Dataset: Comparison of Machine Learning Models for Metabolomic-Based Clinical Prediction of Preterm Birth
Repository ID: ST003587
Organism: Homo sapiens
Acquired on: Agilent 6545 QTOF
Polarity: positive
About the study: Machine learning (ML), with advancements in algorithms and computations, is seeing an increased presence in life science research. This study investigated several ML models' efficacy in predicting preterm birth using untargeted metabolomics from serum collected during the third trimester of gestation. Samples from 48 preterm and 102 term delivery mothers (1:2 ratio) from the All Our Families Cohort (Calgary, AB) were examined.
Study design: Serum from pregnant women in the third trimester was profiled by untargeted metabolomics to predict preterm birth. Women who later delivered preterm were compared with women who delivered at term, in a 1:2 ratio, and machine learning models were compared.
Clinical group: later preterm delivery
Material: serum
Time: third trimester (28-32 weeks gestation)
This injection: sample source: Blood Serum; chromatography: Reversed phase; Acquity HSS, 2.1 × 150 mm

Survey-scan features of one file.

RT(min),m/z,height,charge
9.34,235.167,3.2e2,-
9.34,410.758,3.1e2,-
9.34,266.639,4.9e2,-
9.34,131.930,2.7e2,-
9.35,494.323,1.4e3,1
9.35,156.966,2.7e2,-
9.35,431.297,8.7e2,-
9.35,516.305,4.0e2,-
9.36,269.135,3.2e2,-
9.36,366.230,3.1e2,-
9.37,365.172,1.1e3,-
9.37,383.166,6.1e2,-
9.37,90.008,3.3e2,-
9.38,90.976,3.5e2,-
9.39,709.469,7.6e2,1
9.39,353.228,4.3e2,-
9.39,549.341,3.5e2,-
9.39,511.287,3.2e2,-
9.39,438.196,3.7e2,-
9.39,78.999,3.2e2,-
9.39,321.202,2.9e2,-
9.40,527.329,4.8e2,-
9.40,75.945,2.8e2,-
9.41,170.097,3.3e2,-
9.42,311.146,2.7e2,-
9.42,274.180,1.3e3,1
9.43,259.167,9.9e2,-
9.43,291.156,5.6e2,-
9.43,439.229,5.5e2,-
9.43,247.167,3.2e2,-
9.44,366.165,1.2e3,-
9.44,401.173,1.1e3,-
9.44,336.195,8.4e2,2
9.44,228.101,6.4e2,-
9.44,220.133,5.9e2,-
9.44,217.159,5.6e2,-
9.44,367.170,5.3e2,-
9.44,360.148,5.1e2,-
9.44,157.575,3.3e2,-
9.44,234.185,4.3e2,-
9.44,418.164,3.7e2,-
9.44,505.817,3.4e2,-
9.44,573.365,3.3e2,-
9.44,502.838,3.0e2,-
9.45,298.177,1.2e3,-
9.45,178.088,7.0e2,-
9.45,57.069,4.2e2,-
9.45,421.117,3.5e2,-
9.45,329.207,6.1e2,-
9.45,227.101,5.6e2,-
9.45,485.145,4.4e2,-
9.45,367.208,4.1e2,-
9.46,305.209,7.6e2,-
9.46,332.331,7.9e2,-
9.46,505.315,7.0e2,-
9.46,666.446,4.1e2,-
9.48,665.443,1.1e3,-
9.49,336.164,3.4e2,-
9.49,72.938,3.2e2,-
9.49,372.346,3.1e2,-
9.49,92.006,4.1e2,-
9.51,105.953,2.8e2,-
9.51,359.218,1.3e3,-
9.51,215.582,6.0e2,-
9.51,317.171,5.3e2,-
9.51,239.127,3.0e2,-
9.52,249.183,1.2e3,-
9.52,483.302,8.8e2,2
9.52,332.138,7.1e2,-
9.52,182.985,2.8e2,-
9.53,279.156,1.3e3,-
9.53,341.208,1.0e3,-
9.53,310.157,3.9e2,-
9.53,480.824,3.8e2,-
9.54,621.417,1.3e3,1
9.56,200.201,5.2e2,-
9.56,461.289,9.6e2,-
9.56,209.154,5.2e2,-
9.57,70.013,5.0e2,-
9.57,482.323,4.1e2,-
9.57,247.166,3.5e2,-
9.58,566.319,3.2e2,-
9.59,383.166,6.0e2,-
9.59,78.999,3.7e2,-
9.59,544.338,9.8e2,1
9.62,285.334,4.0e2,-
9.63,69.994,1.1e3,-
9.63,168.578,3.4e2,-
9.64,313.097,4.9e2,-
9.64,461.791,4.8e2,-
9.64,363.177,3.7e2,-
9.64,285.102,4.0e2,-
9.64,367.174,3.1e2,-
9.65,179.107,7.0e2,-
9.65,258.624,5.8e2,-
9.65,335.218,4.5e2,-
9.65,335.182,3.7e2,-
9.65,123.044,3.6e2,-
9.65,235.169,3.2e2,-
9.65,500.273,5.8e2,-
